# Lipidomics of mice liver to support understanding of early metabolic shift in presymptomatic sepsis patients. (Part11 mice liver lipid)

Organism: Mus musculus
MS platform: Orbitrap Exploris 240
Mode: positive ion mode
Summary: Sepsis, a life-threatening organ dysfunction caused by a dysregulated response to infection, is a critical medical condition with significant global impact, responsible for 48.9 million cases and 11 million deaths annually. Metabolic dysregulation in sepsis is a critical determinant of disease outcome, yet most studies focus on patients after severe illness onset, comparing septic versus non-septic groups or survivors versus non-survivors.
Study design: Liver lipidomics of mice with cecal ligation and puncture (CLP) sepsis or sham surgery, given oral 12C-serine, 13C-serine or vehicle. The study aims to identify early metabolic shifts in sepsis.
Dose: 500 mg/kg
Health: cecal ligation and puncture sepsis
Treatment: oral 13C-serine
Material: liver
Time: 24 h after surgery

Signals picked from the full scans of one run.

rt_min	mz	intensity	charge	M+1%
0.65	221.074	9.2e5	-	-
0.66	376.158	1.3e6	-	-
0.66	367.269	1.2e6	1	22
0.66	369.056	1.2e6	-	-
0.66	292.263	1.1e6	-	-
0.66	384.296	9.4e5	-	-
0.66	375.210	9.0e5	-	-
0.66	583.879	8.2e5	2	51
0.66	214.918	3.4e5	-	-
0.67	442.337	8.5e5	-	-
0.67	353.082	5.6e5	-	-
0.67	389.588	1.6e5	-	-
0.68	348.202	5.4e5	-	-
0.68	668.452	2.3e5	-	-
0.68	414.285	1.6e5	-	-
0.68	425.311	1.4e5	-	-
0.70	357.215	8.9e5	2	45
0.70	304.175	7.3e5	-	-
0.70	228.196	5.5e5	-	-
0.70	445.970	1.7e5	-	-
0.71	571.284	2.4e5	-	-
0.71	350.892	2.0e5	-	-
0.71	219.712	2.0e5	-	-
0.71	482.405	1.5e5	-	-
0.71	242.121	1.5e5	-	-
0.71	274.274	1.3e5	-	-
0.72	268.999	9.7e5	-	-
0.73	219.095	6.6e5	-	-
0.74	277.107	1.0e6	-	-
0.75	627.385	1.3e6	-	-
0.75	227.451	1.1e6	-	-
0.75	483.646	8.2e5	-	-
0.76	515.300	8.2e5	-	-
0.77	498.804	1.1e6	2	89
0.78	483.981	2.7e5	-	-
0.78	222.113	2.1e5	-	-
0.79	282.905	3.6e5	-	-
0.79	239.103	3.4e5	-	-
0.79	367.105	2.3e5	-	-
0.80	281.111	3.1e5	-	-
0.80	429.227	2.7e5	-	-
0.80	289.180	1.5e5	-	-
0.82	455.786	2.8e5	2	66
0.82	910.563	2.2e5	1	52
0.83	288.290	1.4e5	-	-
0.84	273.185	4.5e5	1	21
0.84	221.154	2.3e5	-	-
0.84	472.306	2.1e5	-	-
0.85	253.180	3.0e5	-	-
0.86	414.373	2.3e5	1	33
0.86	263.128	1.3e5	-	-
0.86	533.283	1.2e5	1	44
0.86	307.033	1.2e5	-	-
0.87	470.290	1.0e6	1	33
0.87	640.393	6.8e5	2	70
0.87	452.322	4.8e5	1	24
0.87	397.201	4.5e5	1	25
0.87	414.228	3.3e5	-	-
0.87	442.259	1.6e5	1	35
0.87	792.567	1.4e5	1	47
0.87	566.325	1.4e5	1	54
0.88	506.267	8.9e5	1	34
0.88	433.178	7.7e5	1	26
0.88	297.082	5.2e5	-	-
0.88	337.075	5.2e5	1	21
0.88	567.364	4.1e5	1	33
0.88	299.062	3.4e5	1	20
0.88	225.043	2.5e5	-	-
0.88	353.049	2.3e5	-	-
0.88	450.204	2.3e5	1	20
0.88	224.062	2.0e5	-	-
0.88	748.542	2.0e5	1	45
0.88	427.265	1.7e5	3	63
0.88	225.060	1.7e5	-	-
0.88	530.348	1.6e5	1	34
0.88	331.217	1.5e5	-	-
0.89	266.150	7.0e5	1	13
0.89	210.087	5.6e5	-	-
0.89	542.324	5.1e5	1	35
0.89	704.515	2.8e5	1	42
0.89	478.236	2.6e5	1	30
0.89	430.259	1.2e5	-	-
0.90	660.489	3.8e5	1	35
0.91	616.463	4.1e5	1	33
0.93	572.437	4.3e5	1	30
0.93	428.389	2.8e5	1	36
0.93	350.173	1.5e5	-	-
0.94	578.040	1.4e5	3	115
0.95	518.324	4.8e5	1	33
0.95	528.411	4.5e5	1	31
0.95	247.169	1.8e5	-	-
0.95	597.375	1.7e5	2	68
0.95	334.178	1.3e5	-	-
0.96	484.384	4.2e5	1	27
0.97	440.358	4.3e5	1	37
0.97	806.584	1.5e5	1	43
0.99	590.322	6.5e5	1	37
0.99	652.293	4.1e5	1	41
0.99	718.531	3.6e5	1	41
0.99	503.114	2.1e5	1	26
